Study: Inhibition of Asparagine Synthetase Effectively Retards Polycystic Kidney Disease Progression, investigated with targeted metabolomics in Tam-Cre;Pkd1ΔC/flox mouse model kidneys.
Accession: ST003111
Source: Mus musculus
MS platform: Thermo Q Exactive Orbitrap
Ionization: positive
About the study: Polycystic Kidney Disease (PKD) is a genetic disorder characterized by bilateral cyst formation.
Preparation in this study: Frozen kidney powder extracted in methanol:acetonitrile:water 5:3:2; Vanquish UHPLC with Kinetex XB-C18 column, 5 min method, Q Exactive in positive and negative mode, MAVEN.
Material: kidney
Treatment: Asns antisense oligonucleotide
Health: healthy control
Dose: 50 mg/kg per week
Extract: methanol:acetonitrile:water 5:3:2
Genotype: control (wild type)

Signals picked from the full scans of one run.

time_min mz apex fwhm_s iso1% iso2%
1.84 165.091 3.8e5 4 - -
1.84 164.038 3.8e5 2 - -
1.84 230.139 3.4e5 2 - -
1.84 471.090 3.3e5 1 - -
1.84 169.086 2.1e5 6 - -
1.84 219.138 1.9e5 2 - -
1.84 213.149 1.8e5 7 - -
1.84 188.074 1.7e6 1 - -
1.84 505.975 1.6e6 1 64 -
1.84 374.254 1.5e6 1 - -
1.84 520.650 1.4e6 1 87 -
1.84 511.650 1.2e6 1 67 -
1.84 535.325 1.2e6 1 79 -
1.84 550.001 1.2e6 1 63 -
1.84 227.128 1.2e6 2 - -
1.84 526.325 1.1e6 1 79 -
1.84 192.066 1.0e6 2 - -
1.84 564.676 1.0e6 1 109 -
1.84 523.001 9.6e5 1 76 -
1.84 567.027 9.5e5 1 - -
1.84 508.326 9.0e5 1 - -
1.84 466.134 9.0e5 2 - -
1.84 541.001 9.0e5 1 79 -
1.84 537.677 8.7e5 1 69 -
1.84 579.352 8.5e5 1 85 -
1.84 555.676 8.4e5 1 104 -
1.84 797.499 8.0e5 1 - -
1.84 517.326 7.3e5 1 - -
1.84 570.352 7.2e5 1 103 -
1.84 539.330 7.1e5 2 - -
1.84 561.353 7.0e5 1 - -
1.84 493.650 7.0e5 1 90 -
1.84 546.677 6.6e5 1 - -
1.84 594.027 6.6e5 1 85 -
1.84 623.378 6.3e5 1 70 -
1.84 585.027 6.2e5 1 98 -
1.84 568.679 6.1e5 1 94 -
1.84 596.379 6.0e5 1 82 -
1.84 841.524 5.1e5 1 - -
1.84 819.512 5.0e5 1 - -
1.84 110.522 4.9e5 4 - -
1.84 510.312 4.7e5 1 - -
1.84 598.364 4.7e5 1 - -
1.84 612.705 4.5e5 1 107 -
1.84 576.362 4.5e5 1 - -
1.84 640.739 3.8e5 1 - -
1.84 642.057 3.4e5 1 - -
1.84 518.977 3.4e5 1 - -
1.84 224.128 3.2e5 5 - -
1.84 213.142 3.0e5 2 - -
1.84 714.432 2.9e5 1 - -
1.84 723.448 2.7e5 2 - -
1.84 533.987 2.6e5 1 - -
1.84 266.102 2.2e5 2 - -
1.84 213.112 2.2e5 6 - -
1.84 281.175 2.2e5 5 - -
1.84 102.092 2.0e5 3 - -
1.84 243.102 1.2e6 2 - -
1.84 383.113 8.1e5 2 - -
1.84 172.097 7.5e5 2 - -
1.84 581.703 7.3e5 1 94 -
1.84 208.133 7.3e5 2 - -
1.84 419.134 7.3e5 2 - -
1.84 625.729 6.1e5 1 93 -
1.84 611.054 5.9e5 1 100 -
1.84 600.037 5.9e5 1 - -
1.84 441.116 5.8e5 1 - -
1.84 629.387 5.3e5 1 - -
1.84 583.689 5.3e5 1 - -
1.84 608.703 5.1e5 1 106 -
1.84 473.053 4.8e5 1 - -
1.84 614.377 4.2e5 2 - -
1.84 620.054 4.2e5 1 - -
1.84 638.054 3.8e5 1 117 -
1.84 627.715 3.7e5 1 - -
1.84 634.729 3.4e5 1 - -
1.84 195.138 3.0e5 4 - -
1.84 545.082 2.9e5 1 - -
1.84 290.178 2.8e5 1 - -
1.84 643.729 2.7e5 1 - -
1.84 544.831 2.6e5 1 - -
1.85 76.039 2.0e6 2 - -
1.85 174.113 1.4e6 1 - -
1.85 334.165 9.3e5 1 - -
1.85 242.139 8.4e5 2 - -
1.85 176.071 8.0e5 1 - -
1.85 209.154 7.7e5 2 - -
1.85 264.127 7.0e5 1 - -
1.85 204.105 6.8e5 1 - -
1.85 385.186 6.1e5 1 - -
1.85 191.143 4.8e5 2 - -
1.85 91.054 4.5e5 1 - -
1.85 245.138 4.1e5 3 - -
1.85 264.123 3.0e5 1 - -
1.85 156.102 2.9e5 1 - -
1.85 398.254 2.6e5 1 - -
1.85 204.123 2.4e5 4 - -
1.85 290.142 2.2e5 2 - -
1.85 362.254 2.1e5 1 - -
1.85 291.097 2.1e5 1 - -
1.85 216.123 1.8e6 1 - -
1.85 308.153 9.6e5 1 - -
1.85 165.530 4.0e5 1 - -
1.85 289.027 3.9e5 1 - -
1.85 186.112 3.1e5 1 - -
1.85 290.160 2.0e5 1 - -
1.86 293.150 1.1e6 1 - -
1.86 246.134 3.4e5 2 - -
1.86 130.065 2.5e5 1 - -
1.86 298.129 2.0e5 1 - -
1.86 271.154 1.9e5 1 - -
1.86 214.144 1.7e5 2 - -
1.86 308.963 1.5e5 1 - -
1.86 272.033 1.5e5 1 - -
1.86 134.060 1.4e5 1 - -
1.86 151.075 1.1e5 2 - -
1.86 321.131 1.8e6 2 - -
1.86 135.081 1.6e6 1 - -
1.86 331.205 1.0e6 1 19 -
1.86 197.551 6.1e5 1 - -
1.86 129.055 5.9e5 1 - -
1.86 297.133 5.8e5 2 - -
1.86 268.154 5.7e5 1 - -
1.86 147.065 4.9e5 1 - -
1.86 316.175 4.5e5 1 - -
1.86 260.022 4.0e5 1 - -
1.86 281.139 3.4e5 2 - -
1.86 349.989 3.0e5 2 - -
1.86 249.160 2.4e5 1 - -
1.86 218.064 2.3e5 1 - -
1.86 184.133 1.9e5 1 - -
1.86 229.089 1.9e5 1 - -
1.86 171.102 1.7e5 2 - -
1.86 250.144 1.6e5 2 - -
1.86 346.168 1.3e5 2 - -
1.86 224.059 1.2e5 1 - -
1.86 262.022 1.2e5 1 - -
1.87 267.134 1.2e6 1 - -
1.87 288.217 1.1e6 1 - -
1.87 325.212 5.7e5 1 17 -
1.87 208.097 5.6e5 1 - -
1.87 338.163 3.4e5 1 - -
1.87 407.137 3.2e5 1 - -
1.87 232.097 2.5e5 1 - -
1.87 238.108 2.3e5 1 - -
1.87 220.097 2.0e5 1 - -
1.87 213.094 1.9e5 1 - -
1.87 300.217 1.5e5 2 - -
1.87 254.066 1.4e5 1 - -
1.87 364.179 1.2e5 2 - -
1.87 261.170 1.1e5 1 - -
1.87 248.168 1.3e6 1 13 -
1.87 244.154 1.1e6 2 14 -
1.87 308.197 5.7e5 2 - -
1.87 287.196 4.2e5 1 - -
1.87 400.269 4.1e5 1 - -
1.87 90.008 2.8e5 2 - -
1.87 537.233 2.6e5 2 - -
1.87 319.126 2.5e5 1 - -
1.87 487.251 2.4e5 1 - -
1.87 94.045 1.8e5 5 - -
1.87 222.112 1.4e5 2 - -
1.87 304.121 1.4e5 2 - -
1.87 406.207 1.3e5 4 - -
1.87 240.159 1.2e5 2 - -
1.87 411.162 1.1e5 1 - -
1.87 330.179 1.1e5 1 - -
1.88 329.159 5.1e5 85 - -
1.88 226.119 3.4e5 1 - -
1.88 322.133 2.8e5 2 - -
1.88 370.149 2.1e5 1 - -
1.88 303.217 2.0e5 1 - -
1.88 325.176 1.4e5 1 - -
1.88 320.258 1.3e5 1 - -
1.88 378.155 1.1e5 1 - -
1.88 218.139 7.9e5 1 - -
1.88 404.236 7.3e5 89 - -
1.88 304.158 6.4e5 1 - -
1.88 247.108 3.9e5 2 - -
1.88 501.231 3.4e5 1 - -
1.88 241.143 3.1e5 2 - -
1.88 240.087 2.4e5 1 - -
1.88 223.169 2.3e5 2 - -
1.88 479.249 2.0e5 1 - -
1.88 251.131 1.7e5 1 - -
1.88 221.154 1.6e5 5 - -
1.88 300.180 1.2e5 2 - -
1.88 316.194 1.1e5 1 - -
1.88 399.163 1.1e5 1 - -
1.89 373.274 1.6e6 1 24 -
1.89 252.159 9.5e5 1 15 -
1.89 273.167 8.0e5 1 - -
1.89 355.263 5.6e5 1 - -
1.89 333.650 5.2e5 1 - -
1.89 251.185 5.1e5 2 - -
1.89 391.284 4.8e5 1 25 -
1.89 206.081 4.6e5 1 - -
1.89 571.348 4.4e5 1 37 -
1.89 425.215 4.0e5 11 - -
1.89 318.137 3.6e5 2 - -
